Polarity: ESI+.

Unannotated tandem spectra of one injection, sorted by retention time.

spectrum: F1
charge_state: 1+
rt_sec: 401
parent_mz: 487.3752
MZ: [77.9609,80.9481,170.0745,217.1551,220.0417,487.3774]
int: [26,156,26,30,30,999]

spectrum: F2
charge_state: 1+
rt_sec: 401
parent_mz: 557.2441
MZ: [59.0497,69.0752,90.9766,115.8592,160.8890,340.1243,421.2699,489.2565,557.2465]
int: [64,37,400,45,45,45,999,311,56]

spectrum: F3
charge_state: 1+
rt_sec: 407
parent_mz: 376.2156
MZ: [72.0456,90.9768,231.9583,253.1108,259.1211,269.1056,271.1220,275.7394,335.1891,353.2000,354.2075,371.2098]
int: [34,234,41,190,51,78,44,43,843,999,45,82]

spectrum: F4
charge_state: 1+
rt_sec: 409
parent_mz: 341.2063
MZ: [85.9920,90.9767,168.2095,177.0724,226.1642,264.2681,274.2177,293.2542,341.2061]
int: [19,41,22,26,24,178,22,23,999]

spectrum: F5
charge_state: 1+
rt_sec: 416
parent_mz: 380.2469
MZ: [321.2097,322.2126,339.2206,340.2235,357.2316,358.2356,375.2415]
int: [394,46,999,81,461,58,58]

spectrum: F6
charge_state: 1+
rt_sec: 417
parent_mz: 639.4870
MZ: [321.2110,339.2209,340.2247,357.2315,375.2408,580.3432,639.4845]
int: [359,999,115,636,68,36,151]

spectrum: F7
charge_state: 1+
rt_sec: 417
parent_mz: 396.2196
MZ: [82.9565,113.0001,121.0649,169.0264,259.0629,279.0636,335.1673,337.1823,338.1854,355.1936,378.2059]
int: [33,167,144,213,47,48,183,999,88,728,56]

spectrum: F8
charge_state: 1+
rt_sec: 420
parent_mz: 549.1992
MZ: [90.9768,345.2380,346.2401,354.9814,413.2233,414.2309]
int: [114,999,113,31,46,35]

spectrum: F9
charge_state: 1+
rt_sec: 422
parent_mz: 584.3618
MZ: [62.9792,84.9598,303.3421,476.9470,543.3369,561.3478,562.3469]
int: [33,55,42,37,166,999,163]

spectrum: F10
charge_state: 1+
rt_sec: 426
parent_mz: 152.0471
MZ: [58.0656,59.0734,78.9991,87.0042,88.0043,88.0233,89.0019,97.0096,98.0073,100.0141,100.0242,111.0201,113.9636,115.9641,128.0194,129.0204,133.9748,138.9798,152.0472]
int: [112,196,54,130,999,136,135,673,102,230,71,302,30,238,165,56,163,99,576]

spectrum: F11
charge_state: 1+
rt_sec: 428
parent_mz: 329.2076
MZ: [70.0402,71.0184,90.9767,98.9465,158.9647,198.9561,220.9346,296.7805,329.2082]
int: [44,44,999,54,66,51,282,57,553]

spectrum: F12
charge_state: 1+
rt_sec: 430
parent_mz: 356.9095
MZ: [90.9767,220.9348,288.9214]
int: [999,521,147]

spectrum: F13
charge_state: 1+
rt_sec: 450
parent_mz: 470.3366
MZ: [57.9261,70.0655,90.9763,129.9877,163.9658,168.2152,213.0895,249.2168,321.2764,322.2789,330.8357,448.9758,456.2733,470.3377]
int: [19,39,81,149,26,25,32,26,481,42,30,27,59,999]

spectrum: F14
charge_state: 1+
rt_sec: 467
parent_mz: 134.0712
MZ: [71.0293,89.0020,90.0008,91.0006,98.0072,98.8849,99.0060,100.0058,101.0113,102.0102,105.0698,107.0495,113.0167,117.9593,119.9572,121.8409,121.9571,134.0713]
int: [25,118,609,294,129,19,587,181,42,34,39,21,27,46,198,20,33,999]

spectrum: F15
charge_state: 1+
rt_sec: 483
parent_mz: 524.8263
MZ: [90.9767,116.0151,117.9359,184.8892,193.9605,252.8761,320.8638,330.8164]
int: [93,56,47,999,62,593,251,61]

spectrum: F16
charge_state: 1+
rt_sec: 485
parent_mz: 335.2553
MZ: [90.9768,158.9643,184.8880,299.3434,335.2557]
int: [302,115,27,29,999]

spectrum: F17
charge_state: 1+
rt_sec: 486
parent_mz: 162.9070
MZ: [162.1022,162.1279,163.0861,163.0981,163.1223]
int: [647,79,163,999,71]

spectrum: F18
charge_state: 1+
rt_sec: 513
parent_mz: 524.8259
MZ: [83.9326,89.0595,90.9766,105.1378,133.0856,184.8891,252.8764,320.8634,516.4200]
int: [52,67,72,55,64,999,697,371,65]
